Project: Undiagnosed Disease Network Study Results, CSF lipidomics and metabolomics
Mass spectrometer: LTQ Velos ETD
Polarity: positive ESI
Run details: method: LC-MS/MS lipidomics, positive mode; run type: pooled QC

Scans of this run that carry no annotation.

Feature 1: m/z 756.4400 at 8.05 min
{(756.4376,1404) (669.3345,9999) (613.2713,4812) (609.6641,230) (557.2054,993) (497.6942,237) (401.4297,252) (369.1837,1656) (259.2775,226) (102.8701,220)}

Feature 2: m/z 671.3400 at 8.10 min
{(671.3410,3120) (615.2776,5483) (614.2754,9999) (559.2148,2517) (558.2126,5537) (371.1901,2455) (370.1875,8949) (369.1845,6342) (313.1214,2428) (181.0269,2234)}

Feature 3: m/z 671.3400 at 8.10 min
{(615.2088,2619) (614.3987,9999) (613.7378,2368) (558.3078,539) (370.2840,513) (369.2671,388)}

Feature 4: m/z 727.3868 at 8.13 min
{(669.3342,9999) (613.2711,8349) (607.3315,511) (557.2043,1733) (380.2889,500) (369.1836,3625) (333.0298,469) (313.1205,738) (204.1783,510) (198.1893,487)}

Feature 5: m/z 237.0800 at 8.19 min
{(237.0797,9999) (219.1874,5522) (195.2097,283) (191.1568,314) (179.2102,353) (177.2047,497) (163.1635,298) (137.1118,404) (123.1485,324) (104.0506,576)}

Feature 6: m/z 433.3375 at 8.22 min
{(373.3169,2396) (372.3109,643) (223.1390,6342) (206.1121,9594) (205.1061,9999) (204.0999,577) (191.1126,889) (163.1175,6650) (162.1113,1869) (133.1088,466)}

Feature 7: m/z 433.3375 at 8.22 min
{(415.3950,1683) (414.4181,1033) (401.3573,6147) (400.4095,2420) (373.3586,1504) (372.3162,540) (223.1686,9999) (206.1508,1182) (205.1553,1431) (163.1609,217)}

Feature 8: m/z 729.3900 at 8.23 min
{(711.4739,396) (671.4031,5444) (670.4142,9999) (669.4268,1803)}

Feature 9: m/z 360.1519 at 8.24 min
{(343.2159,9999) (342.3438,1637) (328.3057,1653) (325.2763,974) (324.2542,430) (311.1957,3071) (300.2857,751) (287.2285,666) (150.0590,3308) (133.1153,1454)}

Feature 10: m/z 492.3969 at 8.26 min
{(433.2702,9999) (303.3569,3185) (246.0300,3601) (238.9325,2945) (182.0917,3018) (176.8346,3191) (140.1808,3187) (96.9077,4123)}

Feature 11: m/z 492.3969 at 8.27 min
{(492.3919,9999) (475.4243,1088) (474.4229,990) (473.3591,581) (457.2579,313) (447.4260,777) (434.3821,897) (433.3922,646) (431.5211,260) (415.4188,233)}

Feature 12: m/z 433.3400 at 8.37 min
{(373.3165,3164) (372.3100,892) (223.1388,9999) (206.1120,8398) (205.1059,9076) (191.1124,865) (166.0869,705) (163.1174,5522) (162.1111,1655) (133.1087,2885)}

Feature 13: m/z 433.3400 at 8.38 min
{(415.4865,4245) (414.4018,1261) (401.3293,5937) (400.3524,2060) (373.3404,1373) (223.1367,9999) (206.1297,1096) (205.1003,1235) (166.0994,517) (133.0779,1164)}

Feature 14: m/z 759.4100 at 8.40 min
{(702.3659,288) (701.3600,3418) (402.2136,427) (401.2105,9999) (371.1998,519) (301.1581,277) (245.0949,1092) (241.0634,677) (184.0742,334)}

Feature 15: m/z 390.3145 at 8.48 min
{(373.2375,358) (372.2327,3791) (354.3312,4936) (337.0505,413) (336.3032,9999) (319.3227,231)}

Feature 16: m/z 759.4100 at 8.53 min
{(701.3602,3689) (401.2103,9999) (371.1994,456) (301.1582,311) (284.2666,838) (283.2641,1609) (245.0948,1072) (241.0631,557)}

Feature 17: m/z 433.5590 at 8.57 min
{(133.0836,9999) (114.0666,422)}

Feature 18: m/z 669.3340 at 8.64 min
{(669.3353,4250) (614.2771,762) (613.2719,9462) (557.2087,5600) (370.1876,506) (369.1845,9999) (313.1216,3232) (283.1107,1235) (245.0951,806) (181.0270,1858)}

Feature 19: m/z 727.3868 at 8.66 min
{(671.2768,2224) (669.3336,7821) (614.2731,1942) (613.2722,9999) (557.2074,3691) (427.1896,8852) (371.1289,3308) (369.1841,4880) (239.0323,3469) (184.0733,2639)}

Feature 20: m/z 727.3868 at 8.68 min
{(710.5427,1175) (709.5743,2457) (706.0549,676) (701.6671,1032) (683.1900,699) (671.3290,3322) (669.3999,9999) (667.3042,2627) (639.3241,773) (427.1367,967)}

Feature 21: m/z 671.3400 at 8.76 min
{(671.3401,5297) (615.2776,9179) (614.2751,9999) (559.2150,4331) (558.2126,5566) (371.1900,4211) (370.1874,9770) (369.1844,6318) (313.1214,2663) (181.0268,2612)}

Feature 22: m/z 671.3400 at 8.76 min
{(639.3312,328) (615.2825,5693) (614.4080,9999) (613.4384,1242) (593.3705,597) (575.4205,280) (559.2344,296) (558.2662,487) (370.2205,517) (369.2295,374)}

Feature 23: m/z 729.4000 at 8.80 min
{(711.4841,377) (693.6245,280) (671.3411,9999) (670.4902,2817) (669.2973,2355) (614.3435,251) (613.3348,256)}

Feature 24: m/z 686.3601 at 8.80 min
{(652.2681,3423) (642.7128,3071) (634.6366,3113) (603.3463,3300) (554.4937,2976) (496.2837,9999) (480.3873,2918) (247.7794,2662) (129.8731,2915) (93.1307,2901)}

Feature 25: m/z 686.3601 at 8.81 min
{(669.6390,9999) (668.5416,4930) (651.4572,1120) (641.4308,1580) (628.4014,2531) (627.4600,1182) (626.4026,1218) (609.5258,1120) (601.4354,1898) (496.4447,1102)}

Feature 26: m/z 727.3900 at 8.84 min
{(709.5979,3254) (691.5282,1597) (688.7194,1843) (683.3653,2044) (676.5244,2055) (669.3635,9999) (667.4084,5916) (651.4673,1476) (597.3440,1870) (581.5743,1534)}

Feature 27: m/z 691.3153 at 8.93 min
{(674.5875,4967) (673.4930,9999) (672.6694,1850) (661.4191,1450) (655.5002,1408) (633.4657,3301) (631.1815,6533) (617.3283,2147) (603.3978,1555) (184.1290,2908)}

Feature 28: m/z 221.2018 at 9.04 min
{(203.1483,9999) (193.2232,2065) (179.1392,1644) (177.0973,1670) (175.1625,1853) (163.1880,2326) (161.1674,1263) (151.0973,715) (137.1459,905) (111.1524,889)}

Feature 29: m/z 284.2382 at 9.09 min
{(267.2675,2308) (266.2318,3873) (265.2738,318) (252.3096,988) (248.3123,355) (242.2279,980) (241.2924,308) (238.2480,465) (225.1820,430) (224.2005,9999)}

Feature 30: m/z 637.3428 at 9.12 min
{(637.3452,9979) (581.2861,9408) (525.2249,2350) (525.1583,553) (393.0884,397) (353.1891,9999) (297.1263,1235) (241.0636,721) (229.0999,271) (165.0318,1316)}

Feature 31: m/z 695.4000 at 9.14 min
{(695.3959,5224) (637.3438,9999) (581.2809,1672) (353.1887,481)}

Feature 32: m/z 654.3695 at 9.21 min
{(637.3965,9999) (636.3013,1601) (616.1800,354) (598.2952,465) (596.4628,583) (595.2639,440) (594.4719,396) (590.9028,364) (569.0920,716) (184.1324,338)}

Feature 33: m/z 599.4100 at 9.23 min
{(582.4967,6298) (581.5582,9999) (580.6908,564) (543.2286,852) (541.4604,497) (540.4234,384) (539.3893,953) (469.3564,405) (220.2269,1665) (219.2020,1889)}

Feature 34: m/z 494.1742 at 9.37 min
{(477.3811,9999) (476.4664,3222) (475.3808,1521) (449.3742,325) (445.3047,276) (435.1895,393) (434.2645,743) (433.3473,300) (431.0952,303) (283.2730,992)}

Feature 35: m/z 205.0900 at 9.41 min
{(187.1904,8700) (177.1461,3769) (149.1540,9999) (147.1354,1300) (145.0378,2488) (135.1259,2417) (123.1074,729) (121.1024,1095) (109.1065,2258) (97.1188,477)}

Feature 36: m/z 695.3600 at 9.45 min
{(637.3070,3547) (622.5629,301) (621.3851,374) (457.1964,691) (327.9948,260) (284.9785,285) (185.0777,1476) (184.0740,9999) (166.8212,276) (128.1628,290)}

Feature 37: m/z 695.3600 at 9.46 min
{(678.3248,1127) (677.2986,4185) (663.5760,1309) (657.2313,1370) (637.3826,3197) (635.2806,3508) (621.3641,1418) (365.1531,1340) (185.0524,1144) (184.0215,9999)}

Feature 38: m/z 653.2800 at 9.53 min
{(653.2842,8446) (597.2223,9999) (541.1591,3237) (409.0649,632) (385.1610,379) (329.0984,835)}

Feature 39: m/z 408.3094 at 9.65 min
{(408.3037,1871) (390.3011,1119) (268.1784,1745) (267.1768,9999) (266.1735,8183) (250.1791,6093) (249.1665,4321) (248.1630,4631) (221.1753,812) (178.1206,812)}

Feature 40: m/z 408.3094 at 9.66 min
{(406.3283,4970) (390.2683,814) (362.3033,5908) (266.1489,6782) (250.1595,9999) (249.1722,2971) (248.1566,742) (222.1539,2019) (221.1696,8720) (220.1770,2049)}

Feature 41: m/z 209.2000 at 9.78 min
{(209.1970,9999) (192.1760,1505) (191.1428,8089) (182.2225,1943) (167.1856,2936) (163.1642,1407) (151.1801,1152) (149.1389,2365) (139.1526,1375) (135.1570,743)}

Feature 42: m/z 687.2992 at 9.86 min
{(687.3007,2342) (631.2375,9999) (575.1749,7660) (519.1119,1472) (387.1504,6518) (331.0872,2293) (239.0475,256) (198.9929,1885)}

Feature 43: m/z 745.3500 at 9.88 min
{(745.3495,2115) (687.3001,9999) (631.2379,7421) (575.1716,1274) (387.1525,766) (273.7976,532) (235.7596,520) (184.0747,1470) (133.0869,613) (104.1064,618)}

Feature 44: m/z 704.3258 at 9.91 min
{(696.0618,1153) (695.2635,4802) (687.3537,9999) (686.7352,805) (648.3773,528) (569.4909,220) (568.8076,222) (561.3640,274)}

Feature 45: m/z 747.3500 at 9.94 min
{(739.1155,1164) (729.5499,2398) (703.2931,520) (689.3173,9999) (688.3276,4299) (687.3508,1438) (686.4008,594) (644.2222,417) (561.5275,413) (547.3764,355)}

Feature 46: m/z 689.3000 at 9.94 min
{(689.2993,1911) (633.2359,9999) (632.2414,3371) (577.1725,8930) (576.1782,2986) (521.1097,1750) (389.1478,6645) (388.1539,2319) (333.0847,2705) (200.9899,2320)}

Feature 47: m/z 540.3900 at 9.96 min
{(540.3947,2629) (522.3840,1203) (357.3265,274) (186.0782,2561) (185.0775,3591) (184.0739,9999) (105.1104,1282) (104.1071,3979)}

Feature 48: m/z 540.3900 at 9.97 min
{(523.3448,652) (522.3964,9999) (521.4427,2663) (520.4290,366) (186.0418,413) (185.0600,767) (184.1054,1824)}

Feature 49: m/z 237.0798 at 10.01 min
{(220.2799,1237) (219.1937,9999) (209.1830,814) (201.2467,622) (195.1467,858) (191.2068,1699) (179.1568,1887) (177.1283,2272) (138.1201,780) (123.1383,618)}

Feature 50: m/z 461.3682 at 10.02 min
{(401.3477,1986) (400.3416,565) (223.1388,5859) (206.1119,9262) (205.1059,9999) (204.0997,655) (191.1124,706) (163.1173,6098) (163.0950,467) (162.1111,2051)}

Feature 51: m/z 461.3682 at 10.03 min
{(443.3698,1755) (442.4308,1039) (429.3244,6874) (428.3227,2447) (401.3416,1860) (400.3426,697) (223.0979,9999) (222.1783,576) (206.0890,1495) (205.0927,2009)}

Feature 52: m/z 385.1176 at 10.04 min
{(385.1191,371) (328.2036,207) (299.0629,1481) (297.0468,420) (281.0524,2375) (237.0805,512) (181.0718,1710) (163.0612,9999) (149.0455,1021) (146.0931,801)}

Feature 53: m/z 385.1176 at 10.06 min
{(367.2097,260) (329.1835,463) (328.2093,424) (324.3466,221) (281.0124,574) (181.0293,738) (163.0207,9999)}

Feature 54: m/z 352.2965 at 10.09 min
{(335.2654,237) (334.2392,348) (142.1529,365) (141.0987,947) (114.0498,9999)}

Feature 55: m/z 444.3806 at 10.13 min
{(431.0150,890) (427.2833,9999) (426.2638,2786) (412.6890,852) (388.0233,1121) (385.3257,924) (383.3911,1031) (351.1687,915) (341.1392,1568) (324.3727,1036)}

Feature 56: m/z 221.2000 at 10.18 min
{(203.1714,9999) (193.1040,1491) (179.1822,1958) (178.1334,1135) (175.1468,1872) (164.1499,1203) (161.1219,1994) (137.1560,1075) (123.1662,1009) (81.0931,2162)}

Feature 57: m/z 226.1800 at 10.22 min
{(226.1796,2812) (209.1458,5512) (208.1599,9999) (198.2083,202) (191.1330,3154) (173.1438,3056) (166.1901,349) (163.1465,261) (141.1140,314) (86.0900,370)}

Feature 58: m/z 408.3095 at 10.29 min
{(391.1769,6157) (390.2883,9999) (362.3777,3747) (348.3672,2643) (347.6932,2264) (296.1834,2356) (295.1849,2226) (266.1578,2632) (250.2282,3278) (221.1094,2345)}

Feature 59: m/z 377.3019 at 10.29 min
{(359.2439,2415) (342.7663,2288) (288.9375,2743) (279.0545,9999) (261.0450,8142) (235.0677,2624) (149.0226,2812) (133.8792,2403) (109.1016,3441) (100.9014,2451)}

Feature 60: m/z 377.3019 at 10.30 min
{(360.2637,2405) (359.2487,9999) (341.2259,1382) (319.2139,2178) (317.0597,3105) (289.1825,1414) (261.0824,1774) (195.0924,2363) (131.9651,1580) (85.0548,2526)}

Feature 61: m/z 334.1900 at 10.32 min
{(317.2951,9999) (299.2579,2430) (278.3211,765) (264.2773,692) (252.2815,853) (250.2778,635) (238.1490,895) (224.2172,737) (149.1181,718) (101.1272,647)}

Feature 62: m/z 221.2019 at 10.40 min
{(203.1717,9999) (193.2022,896) (179.0737,2099) (177.1006,821) (165.1032,866) (161.0917,2625) (159.1278,536) (151.1963,761) (123.0998,691) (109.0712,1005)}

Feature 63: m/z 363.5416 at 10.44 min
{(347.3752,8412) (317.2770,3371) (307.0959,3776) (305.3218,4528) (303.3126,9672) (301.2582,3581) (247.2507,9999) (221.2154,2766) (195.2159,4506) (151.1691,3186)}

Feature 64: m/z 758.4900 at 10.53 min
{(699.9216,4741) (505.2346,9999) (407.2571,4782) (385.2755,3899) (374.2080,6694) (357.1472,872) (283.2630,1150) (254.2506,1034) (184.0740,1337) (120.9665,2370)}

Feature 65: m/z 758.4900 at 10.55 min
{(741.5760,1304) (740.4996,1458) (723.4766,754) (702.3886,804) (700.9951,1769) (699.9655,4839) (698.8489,3740) (697.6478,884) (505.2263,9999) (374.2287,2740)}

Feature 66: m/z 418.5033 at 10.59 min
{(377.4604,3315) (376.4569,9999) (375.4518,573) (358.3552,241) (358.3146,210) (357.4409,1700) (117.0771,255)}

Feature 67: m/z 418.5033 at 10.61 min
{(401.3306,1977) (400.4351,1171) (383.2930,845) (382.2688,319) (377.4647,2633) (376.4263,9999) (360.4432,467) (357.6745,3878) (341.2536,372) (117.1549,676)}

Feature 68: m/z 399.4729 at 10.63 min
{(382.2550,633) (381.2375,3598) (353.3654,806) (339.1723,1088) (311.3140,1239) (299.1491,9999) (267.2038,593) (255.2755,879) (199.1023,1472) (115.1278,678)}

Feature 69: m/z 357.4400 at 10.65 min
{(357.4402,9999) (357.3469,57) (357.3037,139) (357.2751,57) (357.1483,493) (356.4344,1143) (356.3496,51) (356.2937,246)}

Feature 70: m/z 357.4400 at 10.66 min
{(339.1166,9999)}

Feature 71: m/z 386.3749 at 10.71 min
{(369.1231,9999) (368.2458,6482) (351.2377,1438) (350.1980,1228) (345.3831,846) (344.2962,981) (331.2385,1024) (324.2770,829) (255.1022,1395) (184.1148,1199)}

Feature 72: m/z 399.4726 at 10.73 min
{(311.2950,583) (299.1624,650) (267.1224,1384) (213.0556,2263) (199.0736,2556) (183.0638,594) (181.0850,574) (143.0116,496) (123.0419,548) (115.0728,9999)}

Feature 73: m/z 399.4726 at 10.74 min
{(381.2141,622) (311.3021,9999) (299.1495,1953) (267.0983,225) (199.0665,242) (115.1214,309)}

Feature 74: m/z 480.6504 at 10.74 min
{(480.6515,9999) (462.6511,88) (254.2495,84) (180.1763,1041) (179.1699,88) (167.9944,153) (163.1496,590) (162.1434,815) (134.1342,2568) (133.1280,215)}

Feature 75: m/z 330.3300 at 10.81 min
{(313.3096,9999) (312.3418,6551) (311.3510,489)}

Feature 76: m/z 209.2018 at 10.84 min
{(191.1237,9999) (181.2313,1277) (167.1002,3524) (163.1755,1121) (153.1791,912) (152.1290,2743) (151.0903,1780) (149.0850,3248) (139.1167,2789) (135.1387,740)}

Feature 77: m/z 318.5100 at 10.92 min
{(111.1425,9999) (95.1141,7579)}

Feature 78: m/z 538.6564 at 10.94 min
{(238.1820,1077) (207.1591,252) (206.1555,9999) (205.1492,253) (164.1448,261) (146.1120,5771) (132.1185,2966) (132.0962,4226) (131.1122,498)}

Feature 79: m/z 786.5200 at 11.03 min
{(769.5566,9999) (768.5604,5513) (730.4022,4015) (728.6951,6237) (726.4858,5456) (701.9460,2965) (701.2747,6101) (568.2361,5442) (468.3289,2917) (311.3535,3434)}

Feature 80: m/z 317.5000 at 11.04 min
{(299.0873,9999) (297.8673,2763) (261.1591,3437) (259.2650,2337) (257.1757,2697) (219.1507,2561) (183.1782,2458) (124.1669,3786) (108.1265,2859)}

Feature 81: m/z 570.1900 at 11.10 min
{(553.4340,2434) (552.5669,1405) (551.3893,275) (521.0990,9999) (511.3009,261) (510.3566,386) (509.3271,273) (373.0679,2191) (372.1577,598) (371.1268,1522)}

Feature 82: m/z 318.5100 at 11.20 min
{(108.1102,9999)}

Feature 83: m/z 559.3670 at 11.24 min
{(542.5002,4522) (541.3698,9999) (540.3696,1301) (523.3777,2018) (503.2991,3252) (501.1078,2842) (499.2208,3340) (474.2935,2050) (429.2785,1596) (427.1785,1548)}

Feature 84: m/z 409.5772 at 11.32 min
{(348.7357,488) (109.1201,9999) (108.1296,722)}

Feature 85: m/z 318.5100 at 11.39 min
{(301.1175,9037) (300.0701,9750) (290.3051,2341) (258.1683,2344) (243.0774,1979) (238.2962,2370) (237.2906,4799) (192.2422,3364) (157.0080,9999) (138.1071,2472)}

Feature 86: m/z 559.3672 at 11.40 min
{(542.4186,1051) (541.4188,2445) (540.5785,515) (515.1249,321) (504.1521,289) (503.2432,9999) (501.4954,481) (500.8459,324) (499.2307,762) (429.2653,307)}

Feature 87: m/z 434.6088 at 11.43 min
{(134.1340,9999) (133.1279,267) (116.1011,253)}

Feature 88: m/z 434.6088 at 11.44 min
{(417.2715,485) (415.8040,690) (135.0490,377) (134.0932,9999) (133.1483,306)}

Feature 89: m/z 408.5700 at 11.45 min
{(366.2690,351) (348.2586,1468) (109.1022,9999) (108.0960,5507)}

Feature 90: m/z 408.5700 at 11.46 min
{(391.2912,1398) (390.4180,2790) (351.1884,431) (349.2610,897) (321.1776,294) (296.1252,228) (295.1045,461) (138.0912,481) (109.0786,9999) (108.0756,4587)}

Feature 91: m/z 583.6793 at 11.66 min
{(566.4193,6070) (565.3488,9999) (553.3774,3601) (547.2847,8076) (539.2462,3808) (525.6754,7220) (525.0343,3701) (523.2241,8408) (493.5690,4438) (219.2266,2460)}

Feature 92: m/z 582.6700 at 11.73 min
{(565.3798,9999) (564.4412,5252) (547.3671,3771) (526.1396,2710) (524.5223,6043) (523.3277,4930) (522.0549,2697) (519.2742,2276) (497.2302,2422) (495.4021,2046)}

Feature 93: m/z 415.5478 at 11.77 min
{(115.0979,9999)}

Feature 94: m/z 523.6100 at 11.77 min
{(505.6060,671) (224.1452,5424) (223.1390,2381) (207.1183,1990) (206.1121,9999) (205.1061,7885) (204.0998,1007) (191.1127,539) (164.1237,5849) (163.1175,5019)}

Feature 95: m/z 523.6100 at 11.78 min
{(504.6736,4079) (490.7256,7255) (462.6707,2812) (224.1437,9999) (223.1935,4538) (207.1150,942) (206.1202,3872) (205.1349,3347) (164.1264,771) (163.1387,855)}

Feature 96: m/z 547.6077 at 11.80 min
{(530.3922,9999) (529.3757,6589) (489.3168,3264) (487.2072,3590)}

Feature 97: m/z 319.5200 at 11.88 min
{(301.3303,9999) (263.3320,717) (249.2649,818) (235.2174,666) (151.1671,675) (135.1702,784) (123.1280,1413) (109.1062,1034) (95.1158,1337) (81.1079,885)}

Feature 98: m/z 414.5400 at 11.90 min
{(301.1421,367) (147.0966,626) (146.0931,2035) (115.0728,9999) (114.0666,406) (104.0708,234)}

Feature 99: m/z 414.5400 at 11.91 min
{(397.2580,252) (301.2675,273) (146.1674,200) (115.0988,9999) (114.0818,362)}

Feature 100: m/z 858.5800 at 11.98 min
{(841.6023,5941) (840.5309,4165) (802.6050,3961) (800.5639,3151) (798.3669,3223) (781.5806,9999) (773.0882,7165) (721.6434,5514) (674.4510,3984) (661.7300,4524)}
